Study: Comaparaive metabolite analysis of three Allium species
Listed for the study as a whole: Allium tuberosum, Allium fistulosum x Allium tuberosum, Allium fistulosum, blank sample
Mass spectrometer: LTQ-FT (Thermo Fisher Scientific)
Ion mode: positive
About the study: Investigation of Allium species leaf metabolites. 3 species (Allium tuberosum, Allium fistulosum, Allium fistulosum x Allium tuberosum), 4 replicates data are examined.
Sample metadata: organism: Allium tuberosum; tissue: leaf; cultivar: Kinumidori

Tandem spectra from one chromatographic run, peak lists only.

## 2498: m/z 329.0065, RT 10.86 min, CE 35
287.9730 1.00,
252.9219 0.65,
250.9841 0.43,
311.1893 0.33,
285.1620 0.25,
283.1809 0.24,
174.9511 0.16,
293.0262 0.15,
305.8959 0.14,
176.9065 0.10,
286.0680 0.09,
310.2213 0.09,
300.9337 0.07,
213.2105 0.06,
227.1747 0.06,
99.1170 0.05

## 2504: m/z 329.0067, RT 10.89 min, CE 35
287.9532 1.00,
253.0112 0.67,
251.0515 0.34,
293.0085 0.28,
283.1259 0.24,
311.2827 0.22,
285.0692 0.21,
286.0705 0.19,
175.0586 0.16,
305.6791 0.15,
187.1311 0.15,
269.1049 0.10,
177.0150 0.08,
239.2388 0.06,
240.2206 0.06,
265.2713 0.05,
284.3141 0.05,
257.0830 0.05

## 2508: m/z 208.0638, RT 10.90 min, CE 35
191.0349 1.00,
190.1445 0.20

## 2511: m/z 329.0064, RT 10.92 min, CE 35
287.9980 1.00,
253.0158 0.84,
251.0256 0.38,
292.9794 0.18,
175.0355 0.17,
286.1096 0.15,
269.0460 0.14,
311.0585 0.14,
305.8666 0.14,
283.1140 0.13,
187.1244 0.12,
299.0994 0.12,
285.0884 0.11,
176.9899 0.09,
301.0619 0.07,
310.1663 0.07,
213.2200 0.06,
195.1162 0.04

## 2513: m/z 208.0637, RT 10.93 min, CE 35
191.0054 1.00,
190.1795 0.20

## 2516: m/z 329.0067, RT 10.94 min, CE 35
288.0607 1.00,
253.0576 0.93,
251.0055 0.61,
311.1689 0.41,
285.0923 0.36,
187.0816 0.22,
175.0663 0.21,
283.0208 0.15,
286.1893 0.14,
300.9795 0.12,
293.1584 0.12,
268.8981 0.10,
287.1864 0.09,
298.9822 0.09,
99.1274 0.08,
177.0560 0.08,
239.0878 0.06,
232.9165 0.05

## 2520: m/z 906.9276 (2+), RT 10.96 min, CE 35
429.2318 1.00,
837.4470 0.93,
1437.7689 0.50,
1425.7396 0.44,
715.0937 0.37,
354.7775 0.22

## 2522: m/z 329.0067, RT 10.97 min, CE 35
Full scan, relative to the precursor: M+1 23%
287.9279 1.00,
252.9290 0.95,
250.9315 0.34,
175.0630 0.31,
311.1500 0.29,
283.0953 0.22,
285.0627 0.20,
286.1122 0.18,
293.0410 0.13,
187.2254 0.11,
177.0060 0.09,
301.2669 0.08,
307.9603 0.08,
98.9712 0.05,
317.1684 0.05,
303.0580 0.04,
320.2856 0.04

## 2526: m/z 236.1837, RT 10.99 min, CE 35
166.0850 1.00,
151.1119 0.09,
172.1784 0.06,
180.1840 0.04

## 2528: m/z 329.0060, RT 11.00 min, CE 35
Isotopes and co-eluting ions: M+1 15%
252.9655 1.00,
288.0244 0.90,
251.0120 0.50,
311.1792 0.36,
310.3677 0.32,
282.9762 0.30,
285.0692 0.30,
175.0005 0.23,
286.0843 0.23,
177.1095 0.18,
187.1680 0.15,
293.0009 0.12,
312.6955 0.12,
269.0019 0.08,
265.1216 0.07,
300.9427 0.07,
322.9377 0.05,
296.8379 0.05

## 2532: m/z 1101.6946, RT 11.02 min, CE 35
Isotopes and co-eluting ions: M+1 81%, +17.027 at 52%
666.3085 1.00,
665.2493 0.98,
1084.7504 0.55,
1044.4971 0.43,
486.3203 0.31,
648.3137 0.25,
485.2425 0.20,
647.2745 0.19,
1084.0253 0.16,
971.5529 0.15,
892.5336 0.13,
608.3385 0.12,
487.2140 0.11,
989.2156 0.10,
339.2362 0.09,
504.3674 0.07,
893.3569 0.06,
834.2605 0.06

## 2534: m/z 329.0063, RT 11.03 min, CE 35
252.9839 1.00,
288.0900 0.62,
251.0996 0.44,
283.0147 0.38,
311.2181 0.32,
284.9710 0.27,
301.0160 0.25,
286.1487 0.18,
175.0764 0.18,
310.2325 0.15,
296.8045 0.14,
187.0610 0.14,
212.9470 0.13,
176.9235 0.12,
293.0775 0.10,
283.7086 0.10,
319.9352 0.09,
99.0288 0.08

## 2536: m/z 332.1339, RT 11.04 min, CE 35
314.1260 1.00,
170.0692 0.08,
152.1703 0.06

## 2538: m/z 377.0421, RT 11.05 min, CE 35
309.0102 1.00,
307.9623 0.33

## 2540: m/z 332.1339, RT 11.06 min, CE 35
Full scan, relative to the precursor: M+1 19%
314.1493 1.00,
170.1891 0.07,
152.0850 0.06

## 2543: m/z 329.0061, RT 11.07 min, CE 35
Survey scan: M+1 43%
253.0125 1.00,
287.9668 0.95,
251.0138 0.57,
311.0786 0.36,
282.9693 0.30,
174.8965 0.27,
285.1127 0.24,
300.7234 0.18,
286.0895 0.17,
269.0572 0.11,
305.8022 0.10,
216.9958 0.09,
287.3163 0.09,
177.0381 0.09,
292.9314 0.09,
310.2507 0.08,
213.0966 0.08,
200.0557 0.06

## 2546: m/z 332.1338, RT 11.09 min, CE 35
314.1259 1.00,
170.1351 0.08,
152.0804 0.06

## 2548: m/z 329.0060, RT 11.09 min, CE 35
252.9996 1.00,
287.9826 0.59,
250.9803 0.53,
285.0829 0.39,
311.0986 0.35,
283.1886 0.23,
187.1931 0.19,
305.7543 0.18,
175.1086 0.15,
310.2912 0.15,
269.0484 0.14,
300.8947 0.12,
285.9674 0.10,
308.9080 0.10,
99.0678 0.07,
320.0358 0.07,
177.0909 0.07,
237.0891 0.06

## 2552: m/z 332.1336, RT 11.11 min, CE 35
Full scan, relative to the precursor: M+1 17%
314.1080 1.00,
170.1499 0.08,
152.1037 0.07

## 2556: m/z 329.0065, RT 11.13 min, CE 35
252.9641 1.00,
288.0003 0.75,
311.0233 0.58,
250.9421 0.46,
282.9783 0.41,
285.1884 0.28,
268.8109 0.27,
175.0316 0.25,
287.2804 0.25,
300.8769 0.23,
285.9969 0.18,
177.1128 0.16,
305.7798 0.13,
213.1280 0.10,
239.0665 0.10,
267.0631 0.07,
293.3008 0.07,
227.2663 0.06

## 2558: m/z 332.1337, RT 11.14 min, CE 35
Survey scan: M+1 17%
314.1102 1.00,
170.1152 0.08,
152.0738 0.07

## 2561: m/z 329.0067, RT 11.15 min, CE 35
287.8264 1.00,
253.0301 0.85,
250.8996 0.48,
284.9934 0.36,
311.0530 0.31,
283.1262 0.26,
175.0749 0.17,
187.1765 0.16,
177.0347 0.13,
286.0039 0.12,
213.1664 0.11,
239.1541 0.07,
301.1631 0.06,
257.0794 0.06,
297.1118 0.06,
313.2199 0.05,
312.1325 0.05,
190.8978 0.04

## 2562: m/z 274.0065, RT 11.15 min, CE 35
256.0949 1.00,
245.9802 0.77,
228.0399 0.41,
255.1816 0.31,
230.1685 0.28,
257.9590 0.26,
210.2418 0.25,
232.9390 0.24,
202.0100 0.23,
259.1233 0.18,
217.2185 0.14,
203.9140 0.13,
175.1430 0.12,
201.1766 0.11,
187.0237 0.10,
220.0182 0.09,
189.1716 0.08,
170.2001 0.07

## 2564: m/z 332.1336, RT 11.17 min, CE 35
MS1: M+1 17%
314.1025 1.00,
170.1135 0.08,
152.1154 0.06

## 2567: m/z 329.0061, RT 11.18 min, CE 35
287.9499 1.00,
252.9246 0.94,
250.8948 0.64,
311.2260 0.31,
283.0628 0.31,
284.9595 0.27,
175.0839 0.21,
286.1011 0.21,
301.0241 0.21,
269.0939 0.15,
187.1466 0.14,
176.9646 0.14,
247.1042 0.09,
291.9094 0.07,
200.0987 0.06,
293.1864 0.06,
320.7410 0.06,
299.0750 0.05

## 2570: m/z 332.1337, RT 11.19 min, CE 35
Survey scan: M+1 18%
314.1118 1.00,
170.1634 0.08,
152.1082 0.06

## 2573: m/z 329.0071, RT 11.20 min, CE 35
288.0014 1.00,
252.8677 0.99,
250.9356 0.63,
282.9120 0.45,
285.0022 0.42,
311.1431 0.36,
174.9527 0.28,
176.8854 0.26,
285.9483 0.21,
287.3438 0.19,
187.1784 0.16,
293.1263 0.14,
268.8848 0.13,
301.0134 0.12,
98.9777 0.09,
213.0973 0.07,
232.8056 0.06,
306.2461 0.05

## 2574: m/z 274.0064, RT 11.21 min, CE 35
255.9764 1.00,
246.2032 0.57,
228.1448 0.40,
232.9177 0.28,
218.1356 0.16,
259.1254 0.13,
238.1677 0.08,
210.1446 0.08,
189.0678 0.08,
190.1571 0.07,
258.0957 0.07,
172.0945 0.07,
149.1212 0.07,
198.1874 0.07,
212.0994 0.07,
131.0380 0.07,
203.1361 0.07,
217.2118 0.06

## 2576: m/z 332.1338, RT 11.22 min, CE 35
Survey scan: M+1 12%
314.1468 1.00,
170.1215 0.08,
152.0767 0.07

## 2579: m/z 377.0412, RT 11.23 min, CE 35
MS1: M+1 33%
309.0058 1.00,
308.0280 0.40

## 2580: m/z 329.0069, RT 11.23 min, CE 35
252.9384 1.00,
288.0862 0.70,
251.0283 0.43,
310.9004 0.39,
285.0301 0.32,
283.0518 0.25,
286.1045 0.24,
269.0402 0.19,
174.9598 0.16,
300.9135 0.15,
176.8990 0.13,
187.0608 0.09,
314.0175 0.07,
281.9858 0.07,
293.1231 0.07,
305.7779 0.06,
296.2520 0.06,
239.2295 0.06

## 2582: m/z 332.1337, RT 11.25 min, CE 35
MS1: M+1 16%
314.1316 1.00,
170.1014 0.08,
152.0970 0.07

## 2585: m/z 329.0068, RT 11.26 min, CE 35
252.9687 1.00,
287.8643 0.87,
250.8836 0.45,
311.0670 0.31,
283.3368 0.19,
174.9763 0.15,
285.1484 0.14,
305.8945 0.13,
269.0407 0.10,
310.2356 0.10,
297.0291 0.10,
187.1526 0.09,
286.0675 0.09,
301.0848 0.09,
292.9773 0.07,
300.2151 0.06,
182.0878 0.06,
254.9596 0.05

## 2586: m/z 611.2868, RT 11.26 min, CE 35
449.2314 1.00,
398.2728 0.99,
397.2906 0.44,
448.2438 0.42,
578.2686 0.31,
450.3041 0.20,
399.3315 0.18,
437.2064 0.15,
195.0813 0.13,
366.2441 0.11,
369.2172 0.09,
436.2076 0.08,
579.2955 0.08,
236.1490 0.07,
196.1555 0.06,
368.2258 0.06,
365.2828 0.06,
593.2479 0.05

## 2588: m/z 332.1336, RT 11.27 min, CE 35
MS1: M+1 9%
314.1027 1.00,
170.1519 0.08,
152.1427 0.07

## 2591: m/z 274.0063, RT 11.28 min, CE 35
255.2440 1.00,
256.1319 0.98,
212.0525 0.59,
227.9690 0.54,
230.1270 0.36,
210.2593 0.35,
245.9695 0.23,
230.9942 0.22,
134.9848 0.22,
172.1732 0.18,
233.0381 0.16,
258.9568 0.15,
200.2160 0.12,
245.1833 0.12,
149.1890 0.12,
240.9159 0.11,
148.1271 0.11,
186.2159 0.10

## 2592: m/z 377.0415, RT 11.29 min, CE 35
308.9900 1.00,
307.9805 0.31

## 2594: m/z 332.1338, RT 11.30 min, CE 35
314.1305 1.00,
170.1312 0.08,
152.1028 0.07

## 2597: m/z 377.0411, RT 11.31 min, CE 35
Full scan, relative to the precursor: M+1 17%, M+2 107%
308.9640 1.00,
307.9360 0.34

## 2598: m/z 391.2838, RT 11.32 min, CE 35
149.0185 1.00,
278.9444 0.17,
167.0249 0.16,
373.0871 0.09

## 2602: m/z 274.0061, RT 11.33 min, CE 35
256.0584 1.00,
246.1642 0.94,
255.2473 0.87,
228.1114 0.77,
229.9796 0.47,
232.8712 0.46,
265.2368 0.44,
258.8015 0.36,
212.1298 0.33,
229.1366 0.29,
232.0671 0.25,
217.2186 0.24,
218.2686 0.22,
200.1689 0.18,
201.1679 0.16,
149.1176 0.14,
186.2224 0.13,
234.0278 0.12

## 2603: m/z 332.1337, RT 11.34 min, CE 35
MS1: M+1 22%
314.1026 1.00,
170.1374 0.08,
152.1808 0.07

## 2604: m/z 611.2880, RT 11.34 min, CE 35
398.2850 1.00,
449.2061 0.95,
397.2744 0.45,
448.1931 0.44,
578.2376 0.39,
450.2084 0.18,
399.2443 0.14,
195.1770 0.13,
366.1993 0.12,
369.2175 0.12,
437.2005 0.11,
436.2660 0.08,
579.2484 0.07,
368.2283 0.07,
236.1706 0.07,
365.2062 0.06,
196.1403 0.05,
237.2126 0.05

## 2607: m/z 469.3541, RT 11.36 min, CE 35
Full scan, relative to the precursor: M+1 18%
451.0340 1.00,
423.0632 0.87,
339.9699 0.43,
424.2563 0.28,
378.7406 0.24,
437.0164 0.15,
363.1327 0.14,
377.1164 0.12,
381.9859 0.11,
421.7713 0.11,
247.2363 0.11,
322.9164 0.11,
397.0729 0.10,
333.0065 0.10,
440.8637 0.09,
277.1136 0.09,
365.9711 0.09,
320.9642 0.09

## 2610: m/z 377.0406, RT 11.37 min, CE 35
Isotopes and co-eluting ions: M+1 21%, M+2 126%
308.9423 1.00,
307.9311 0.34

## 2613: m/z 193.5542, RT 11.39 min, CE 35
175.0036 1.00,
177.0209 0.89,
149.0577 0.48,
137.0423 0.27,
178.0896 0.26,
176.0268 0.25,
147.0032 0.24,
152.0454 0.21,
146.1100 0.18,
165.0888 0.14,
161.1023 0.13,
117.0388 0.08,
123.0788 0.07,
153.0681 0.06,
109.1500 0.05

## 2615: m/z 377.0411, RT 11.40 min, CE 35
309.0374 1.00,
308.1388 0.44

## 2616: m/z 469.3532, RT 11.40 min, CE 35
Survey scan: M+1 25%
423.0279 1.00,
451.0454 0.63,
321.1507 0.23,
340.1870 0.19,
423.8966 0.18,
276.0640 0.12,
377.1733 0.12,
323.0625 0.12,
378.9337 0.12,
436.9173 0.10,
347.9378 0.10,
451.8169 0.08,
333.1620 0.07,
374.9274 0.07,
304.9317 0.07,
422.0665 0.07,
425.5039 0.06,
411.1685 0.06

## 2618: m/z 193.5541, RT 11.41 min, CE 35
177.0607 1.00,
174.9661 0.97,
149.1036 0.50,
137.0051 0.41,
178.0106 0.34,
146.0943 0.30,
175.9382 0.27,
147.0586 0.26,
152.0690 0.20,
164.8787 0.19,
121.0756 0.11,
131.1306 0.11,
161.1200 0.09,
133.0381 0.06,
179.0003 0.06,
150.0148 0.05,
142.9739 0.04,
151.0898 0.04

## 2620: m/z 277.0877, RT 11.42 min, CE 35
235.1375 1.00,
204.9060 0.43,
216.8665 0.32,
231.0598 0.30,
259.0852 0.26,
189.0446 0.23,
187.1545 0.21,
210.9987 0.19,
155.1812 0.19,
129.1083 0.13,
201.0509 0.11,
233.0775 0.11,
174.9629 0.11,
228.8437 0.10,
199.0757 0.09,
171.1613 0.08,
185.0931 0.07,
143.0284 0.06

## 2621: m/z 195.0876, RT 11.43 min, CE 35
138.1067 1.00,
177.1364 0.11

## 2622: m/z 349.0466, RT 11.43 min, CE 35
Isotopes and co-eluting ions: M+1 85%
303.0905 1.00,
331.0926 0.44,
247.1147 0.28,
304.9439 0.22,
263.0255 0.20,
231.9272 0.17,
313.0659 0.15,
304.0110 0.14,
283.1016 0.12,
302.1850 0.11,
242.9005 0.10,
136.1664 0.10,
260.8049 0.10,
137.1184 0.09,
289.0671 0.07,
194.2052 0.07,
186.1129 0.07,
172.1447 0.06

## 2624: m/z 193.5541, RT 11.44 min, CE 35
175.0002 1.00,
136.9537 0.51,
176.9826 0.49,
178.0066 0.35,
146.0793 0.30,
149.0730 0.28,
176.0084 0.26,
152.0532 0.21,
165.1792 0.14,
147.0389 0.13,
121.1325 0.10,
131.0275 0.09,
117.1266 0.07,
150.0214 0.07,
135.1384 0.05,
179.0832 0.05,
171.0825 0.04

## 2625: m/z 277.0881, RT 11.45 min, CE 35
205.0164 1.00,
235.2131 0.90,
230.9981 0.74,
216.9952 0.65,
189.0023 0.63,
259.0797 0.42,
211.0220 0.37,
199.0807 0.24,
187.0890 0.18,
155.0758 0.18,
253.9986 0.18,
171.1063 0.17,
201.1262 0.16,
175.0966 0.16,
167.1799 0.15,
185.0470 0.15,
233.0972 0.13,
249.0250 0.11

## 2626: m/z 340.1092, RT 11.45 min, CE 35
235.9120 1.00,
316.9269 0.33,
163.0302 0.24,
213.1625 0.15,
208.9244 0.11,
145.0232 0.10,
295.9870 0.06,
192.1385 0.04

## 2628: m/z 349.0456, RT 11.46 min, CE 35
303.1319 1.00,
331.0271 0.86,
232.0415 0.55,
136.1288 0.42,
247.1012 0.38,
283.0031 0.32,
263.0543 0.32,
212.9464 0.30,
242.9562 0.29,
261.0284 0.26,
304.9345 0.24,
288.9719 0.23,
258.9270 0.20,
228.2434 0.19,
302.1533 0.17,
187.1520 0.16,
201.0503 0.16,
303.9085 0.15

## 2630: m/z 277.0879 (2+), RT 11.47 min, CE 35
235.1154 1.00,
205.0002 0.71,
189.1571 0.45,
217.0249 0.44,
187.0551 0.40,
259.0848 0.38,
230.9922 0.36,
155.0728 0.25,
211.1091 0.19,
232.9945 0.19,
175.0075 0.14,
128.9577 0.14,
200.9664 0.14,
235.9547 0.13,
171.0327 0.12,
207.1033 0.12,
199.0789 0.10,
248.8704 0.08

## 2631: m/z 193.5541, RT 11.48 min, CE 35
174.9672 1.00,
176.9669 0.61,
137.0037 0.44,
177.9473 0.32,
146.0961 0.30,
149.1458 0.29,
151.9747 0.28,
175.9123 0.21,
147.1061 0.16,
131.0539 0.12,
133.0741 0.12,
161.1574 0.12,
134.9051 0.11,
178.7992 0.11,
165.0939 0.09,
116.9450 0.08,
143.1429 0.08,
121.0564 0.07

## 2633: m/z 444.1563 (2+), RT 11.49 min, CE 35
339.9512 1.00,
397.9268 0.09,
402.8997 0.06,
295.9382 0.05,
317.0681 0.05,
435.3816 0.05,
425.3067 0.05,
338.1652 0.05,
471.0979 0.04,
425.9532 0.04

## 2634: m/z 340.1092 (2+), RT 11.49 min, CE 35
235.9423 1.00,
471.0124 0.67,
316.9522 0.34,
424.9858 0.29,
162.9744 0.22,
212.9109 0.17,
144.9601 0.11,
208.8348 0.09,
296.0549 0.08,
192.0475 0.06

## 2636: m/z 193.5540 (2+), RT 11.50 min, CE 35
174.9686 1.00,
177.0163 0.64,
136.9843 0.55,
178.0410 0.42,
175.9070 0.36,
148.9901 0.31,
151.8549 0.26,
146.1559 0.25,
131.0995 0.18,
146.9599 0.17,
161.0374 0.16,
165.1069 0.13,
133.0860 0.09,
211.0657 0.08,
135.2160 0.08,
150.0569 0.08,
195.9976 0.07,
121.0544 0.06

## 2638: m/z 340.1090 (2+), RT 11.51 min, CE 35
235.8930 1.00,
471.1784 0.58,
316.9576 0.43,
424.9470 0.32,
162.9291 0.23,
212.9594 0.19,
145.0795 0.14,
208.9970 0.12,
470.5597 0.08,
295.9174 0.08,
191.9548 0.05

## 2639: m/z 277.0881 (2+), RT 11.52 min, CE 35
235.1712 1.00,
204.9768 0.80,
189.0754 0.61,
231.1416 0.34,
259.0818 0.31,
187.0626 0.29,
155.0737 0.24,
217.0872 0.22,
211.0662 0.18,
129.1084 0.18,
199.1407 0.18,
201.1005 0.15,
171.0919 0.14,
175.1703 0.13,
235.9670 0.13,
233.1162 0.10,
258.3485 0.08,
184.8715 0.08

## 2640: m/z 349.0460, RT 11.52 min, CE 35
303.1017 1.00,
331.1537 0.50,
232.0225 0.36,
301.9572 0.22,
303.9887 0.18,
136.1333 0.15,
244.8648 0.13,
244.1797 0.13,
259.0238 0.10,
137.0380 0.10,
304.9919 0.09,
260.9277 0.07,
233.0245 0.07,
289.2083 0.07,
307.3565 0.06,
204.8698 0.06,
287.0857 0.06,
247.1010 0.06

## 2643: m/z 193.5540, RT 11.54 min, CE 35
175.0162 1.00,
177.0569 0.59,
137.0775 0.45,
149.1151 0.32,
176.0415 0.26,
178.0041 0.23,
147.0712 0.14,
161.0924 0.13,
120.9581 0.11,
165.0029 0.11,
133.0954 0.08,
131.0448 0.07,
153.0169 0.06,
179.0777 0.06,
149.9697 0.05,
156.8983 0.05,
143.0424 0.05,
170.1786 0.05

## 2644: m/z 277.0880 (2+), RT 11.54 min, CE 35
235.1598 1.00,
204.9656 0.75,
189.0104 0.40,
259.0817 0.37,
231.0775 0.32,
217.0604 0.26,
233.1628 0.21,
187.1615 0.15,
155.1153 0.11,
129.1448 0.11,
248.8549 0.10,
211.0450 0.10,
199.1467 0.09,
235.9541 0.09,
207.0268 0.08,
221.1767 0.08,
254.0776 0.07,
213.1259 0.05

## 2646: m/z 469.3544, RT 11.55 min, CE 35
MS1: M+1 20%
422.8955 1.00,
450.9626 0.74,
423.9721 0.39,
321.0577 0.25,
340.1731 0.25,
433.1642 0.24,
332.9189 0.21,
437.0091 0.19,
335.1518 0.18,
274.9609 0.17,
406.9428 0.17,
377.0490 0.15,
354.1423 0.13,
441.0374 0.12,
365.1282 0.12,
379.1257 0.12,
450.2805 0.12,
395.0168 0.12

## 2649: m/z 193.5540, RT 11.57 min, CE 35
175.0539 1.00,
177.0420 0.46,
137.0274 0.43,
178.0271 0.27,
176.0480 0.25,
148.9168 0.25,
145.9839 0.18,
146.9435 0.16,
152.0808 0.15,
131.1222 0.10,
165.0630 0.09,
117.0702 0.07,
161.0891 0.07,
133.1235 0.05,
135.0878 0.05,
121.1139 0.05,
178.9884 0.04

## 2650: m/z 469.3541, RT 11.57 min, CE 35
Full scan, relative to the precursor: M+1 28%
423.0616 1.00,
450.9489 0.80,
451.8099 0.19,
365.2759 0.17,
340.0880 0.15,
320.9843 0.14,
383.1454 0.13,
424.0257 0.13,
353.3476 0.12,
362.9791 0.11,
453.4290 0.11,
379.0215 0.11,
316.9301 0.11,
433.0274 0.10,
335.9509 0.10,
409.0290 0.10,
346.9895 0.10,
438.3987 0.09

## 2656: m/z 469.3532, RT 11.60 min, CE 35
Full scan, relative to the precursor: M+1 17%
450.7261 1.00,
423.0122 0.91,
340.1103 0.43,
425.0884 0.34,
451.7246 0.34,
353.0681 0.27,
457.2446 0.20,
334.9991 0.20,
277.0764 0.19,
321.0778 0.19,
425.8496 0.16,
436.9974 0.16,
433.0457 0.14,
414.8823 0.13,
376.9930 0.13,
381.0518 0.12,
442.7786 0.12,
434.2875 0.12

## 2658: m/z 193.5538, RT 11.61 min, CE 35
175.0347 1.00,
176.9535 0.85,
149.0224 0.47,
175.9002 0.42,
137.0701 0.39,
177.9564 0.37,
151.9925 0.26,
146.0429 0.22,
147.0036 0.17,
165.0674 0.13,
131.0670 0.10,
153.0432 0.10,
178.9422 0.10,
117.1101 0.09,
160.9504 0.09,
133.1293 0.07,
97.0012 0.07,
121.1611 0.07

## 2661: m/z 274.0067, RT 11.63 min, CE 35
256.2108 1.00,
246.1049 0.59,
228.0950 0.39,
255.3207 0.28,
230.0443 0.27,
210.0413 0.22,
168.0611 0.21,
225.8485 0.17,
238.0830 0.15,
233.0200 0.15,
257.1588 0.13,
259.0167 0.11,
252.0852 0.11,
215.1668 0.10,
239.1404 0.08,
218.2085 0.07,
264.8206 0.06,
102.0053 0.06

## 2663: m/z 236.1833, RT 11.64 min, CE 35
86.1041 1.00,
87.1142 0.58,
166.1853 0.34

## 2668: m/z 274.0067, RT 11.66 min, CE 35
256.0224 1.00,
246.1100 0.59,
255.0233 0.46,
227.9219 0.37,
265.1788 0.24,
230.0276 0.19,
199.2527 0.18,
232.9991 0.17,
209.9463 0.16,
256.8647 0.15,
219.9517 0.14,
216.9636 0.10,
207.1039 0.10,
126.1314 0.09,
215.1855 0.09,
258.1191 0.09,
192.1263 0.08,
200.2203 0.08
